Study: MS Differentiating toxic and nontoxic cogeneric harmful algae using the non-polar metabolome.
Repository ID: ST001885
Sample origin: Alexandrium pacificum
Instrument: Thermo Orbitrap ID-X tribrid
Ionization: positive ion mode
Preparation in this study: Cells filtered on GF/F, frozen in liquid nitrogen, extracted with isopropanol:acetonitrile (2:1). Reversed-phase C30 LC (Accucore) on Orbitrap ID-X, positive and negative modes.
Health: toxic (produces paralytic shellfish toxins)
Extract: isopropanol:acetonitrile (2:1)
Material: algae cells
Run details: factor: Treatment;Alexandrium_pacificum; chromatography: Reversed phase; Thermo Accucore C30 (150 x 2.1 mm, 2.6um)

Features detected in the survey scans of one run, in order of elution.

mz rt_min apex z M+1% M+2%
892.797 7.01 7.7e5 1 52 -
758.630 7.01 7.7e5 1 58 -
740.619 7.01 7.0e5 1 49 -
916.797 7.01 6.6e5 1 68 -
1573.967 7.01 6.5e5 1 109 -
784.645 7.02 2.4e6 1 55 -
734.630 7.02 1.1e6 1 46 -
876.729 7.02 1.0e6 - - -
863.674 7.02 1.0e6 - - -
929.743 7.02 1.0e6 - - -
942.754 7.02 9.5e5 1 63 -
915.705 7.02 7.6e5 1 64 -
917.663 7.03 1.6e6 1 70 19
940.739 7.03 1.5e6 - - -
915.718 7.03 1.5e6 - - -
928.739 7.03 1.0e6 - - -
788.656 7.03 8.5e5 - - -
1077.758 7.03 5.5e5 1 62 -
956.771 7.04 4.3e6 1 74 22
982.786 7.04 3.5e6 1 74 31
954.776 7.04 2.8e6 1 72 -
996.801 7.04 2.6e6 1 71 19
1158.818 7.04 1.4e6 1 85 41
918.718 7.04 8.6e5 1 53 -
832.682 7.04 7.8e5 1 57 -
955.816 7.04 5.3e5 - - -
934.750 7.05 4.0e6 1 62 27
1056.802 7.05 2.5e6 1 91 -
898.692 7.05 2.2e6 1 84 -
697.718 7.05 1.8e6 1 50 -
1070.817 7.05 1.4e6 1 85 -
991.679 7.05 1.3e6 1 57 -
989.800 7.05 1.0e6 - - -
952.797 7.05 9.4e5 - - -
711.734 7.05 8.8e5 1 44 -
928.797 7.05 8.5e5 1 64 -
978.776 7.05 6.7e5 - - -
862.749 7.05 6.6e5 - - -
1004.828 7.05 6.5e5 - - -
1882.401 7.05 6.2e5 - - -
980.828 7.05 5.3e5 - - -
967.679 7.06 3.9e6 1 69 24
990.755 7.06 3.0e6 1 79 -
882.698 7.06 2.1e6 1 59 -
1606.154 7.06 6.1e5 1 74 56
1417.122 7.06 5.6e5 - - -
742.635 7.07 2.2e6 1 55 -
864.687 7.07 1.9e6 1 82 -
864.708 7.07 1.5e6 - - -
1014.755 7.07 1.2e6 - - -
772.645 7.07 6.6e5 1 42 -
789.659 7.07 6.4e5 - - -
906.755 7.08 4.1e6 - - -
1056.821 7.08 3.3e6 1 70 -
1050.785 7.08 3.0e6 1 59 23
920.770 7.08 2.6e6 1 64 -
834.719 7.08 1.6e6 - - -
988.796 7.08 1.4e6 - - -
840.686 7.08 1.3e6 - - -
841.632 7.08 1.3e6 1 81 -
1030.806 7.08 1.1e6 1 59 -
810.719 7.08 1.0e6 - - -
908.762 7.08 9.6e5 - - -
814.671 7.08 9.5e5 - - -
811.665 7.08 8.1e5 - - -
912.764 7.08 5.8e5 - - -
716.619 7.09 1.7e6 1 57 -
986.772 7.09 1.0e6 - - -
815.675 7.09 1.0e6 - - -
1130.808 7.09 9.1e5 1 81 -
1232.885 7.09 5.7e5 - - -
938.781 7.10 1.3e6 1 69 -
1155.327 7.10 1.1e6 1 109 98
862.713 7.10 9.0e5 1 47 -
932.792 7.10 6.5e5 - - -
989.720 7.10 5.4e5 - - -
972.802 7.11 3.2e6 1 73 28
893.663 7.11 2.1e6 1 62 16
917.742 7.11 1.2e6 - - -
840.687 7.11 1.2e6 1 65 -
990.797 7.11 7.6e5 1 81 -
1081.826 7.11 5.5e5 - - -
858.719 7.12 4.0e6 - - -
760.645 7.12 2.4e6 1 52 16
884.704 7.12 7.3e5 - - -
960.765 7.12 6.5e5 - - -
647.559 7.12 5.4e5 1 53 -
950.723 7.12 1.8e6 1 70 30
696.614 7.12 1.0e6 - - -
994.786 7.12 9.8e5 1 80 -
974.838 7.12 8.3e5 1 60 -
909.716 7.12 7.8e5 1 70 -
1859.410 7.12 7.2e5 1 116 93
933.795 7.12 6.3e5 - - -
962.838 7.12 6.1e5 - - -
810.637 7.12 5.8e5 - - -
859.700 7.12 5.6e5 - - -
993.694 7.13 3.5e6 1 74 26
1016.770 7.13 3.3e6 - - -
642.603 7.13 3.1e6 1 39 -
854.745 7.13 3.0e6 1 50 15
907.758 7.13 2.8e6 - - -
891.705 7.13 1.4e6 1 44 -
1341.079 7.13 1.0e6 1 90 45
841.690 7.13 9.7e5 - - -
1000.739 7.13 8.1e5 1 67 -
948.822 7.13 6.9e5 1 88 -
1080.822 7.13 6.9e5 - - -
924.823 7.13 5.8e5 - - -
607.566 7.13 5.4e5 - - -
933.738 7.13 5.4e5 - - -
1070.836 7.14 2.0e6 1 48 -
948.787 7.14 1.4e6 1 63 -
748.645 7.14 1.2e6 - - -
754.692 7.14 9.8e5 1 42 -
976.739 7.14 9.6e5 1 73 -
835.722 7.14 8.6e5 - - -
1045.805 7.14 6.9e5 - - -
1909.428 7.14 6.4e5 1 113 -
1299.032 7.14 6.0e5 1 76 -
1807.381 7.14 6.0e5 1 85 82
1757.362 7.14 5.4e5 1 80 41
684.614 7.15 3.3e6 1 43 16
890.703 7.15 1.3e6 - - -
1519.169 7.15 1.2e6 1 97 47
1494.157 7.15 5.2e5 - - -
1096.851 7.16 4.2e6 1 65 -
824.677 7.16 1.6e6 1 72 26
1018.864 7.16 8.2e5 1 60 46
1032.880 7.16 5.5e5 - - -
891.647 7.17 4.1e6 1 59 17
848.677 7.17 3.1e6 1 64 -
936.765 7.17 2.6e6 1 77 -
865.632 7.17 2.6e6 1 70 -
859.722 7.17 2.3e6 - - -
798.661 7.17 2.2e6 1 61 -
947.789 7.17 1.7e6 - - -
982.750 7.17 1.1e6 1 59 -
942.755 7.17 1.1e6 - - -
764.656 7.17 1.0e6 1 57 -
918.754 7.17 7.9e5 - - -
882.755 7.17 7.6e5 1 43 -
891.727 7.17 7.6e5 - - -
958.844 7.17 6.8e5 - - -
1006.843 7.17 6.4e5 1 85 -
920.734 7.17 6.4e5 - - -
998.838 7.17 5.8e5 - - -
1729.335 7.17 5.7e5 1 106 100
902.722 7.17 5.6e5 1 84 -
751.563 7.17 5.6e5 - - -
963.784 7.17 5.3e5 - - -
696.593 7.17 5.3e5 - - -
746.609 7.18 2.8e6 1 50 12
718.635 7.18 2.4e6 1 49 -
933.716 7.18 1.0e6 1 49 -
1024.854 7.18 8.5e5 - - -
986.781 7.18 8.3e5 - - -
921.738 7.18 8.1e5 - - -
976.760 7.18 8.0e5 1 53 -
782.666 7.18 7.7e5 1 52 -
1113.878 7.18 5.8e5 1 93 -
1456.107 7.18 5.4e5 1 103 -
888.765 7.19 3.2e6 1 50 11
862.749 7.19 2.5e6 1 65 14
867.706 7.19 1.4e6 1 36 -
959.731 7.19 8.5e5 1 83 30
1393.121 7.19 7.1e5 1 98 -
846.682 7.19 6.9e5 - - -
1601.999 7.19 5.6e5 1 121 -
838.750 7.20 2.8e6 1 55 20
863.674 7.20 5.2e5 - - -
969.694 7.21 3.7e6 1 75 36
916.730 7.21 3.6e6 - - -
992.770 7.21 2.6e6 1 76 -
999.821 7.21 9.2e5 - - -
493.408 7.21 7.2e5 - - -
980.791 7.21 6.9e5 1 72 -
931.816 7.21 5.9e5 - - -
1419.138 7.22 2.5e6 1 72 -
1445.153 7.22 1.8e6 1 110 51
1229.346 7.22 1.3e6 1 113 95
865.769 7.22 7.6e5 - - -
1961.459 7.22 6.5e5 1 136 -
1110.867 7.22 6.2e5 - - -
1912.447 7.22 5.4e5 - - -
1042.786 7.23 3.5e6 1 70 28
912.765 7.23 2.5e6 1 66 24
926.724 7.23 1.8e6 1 75 31
992.849 7.23 1.1e6 1 78 -
1002.755 7.23 6.6e5 - - -
860.734 7.24 3.9e6 1 64 -
922.771 7.24 2.1e6 1 65 15
917.721 7.24 1.2e6 1 46 -
942.745 7.24 1.0e6 - - -
790.671 7.24 9.6e5 1 65 -
1006.865 7.24 9.2e5 1 67 -
1714.347 7.24 8.2e5 - - -
894.755 7.24 7.4e5 1 69 -
1003.758 7.24 7.1e5 - - -
1835.413 7.24 6.5e5 1 121 -
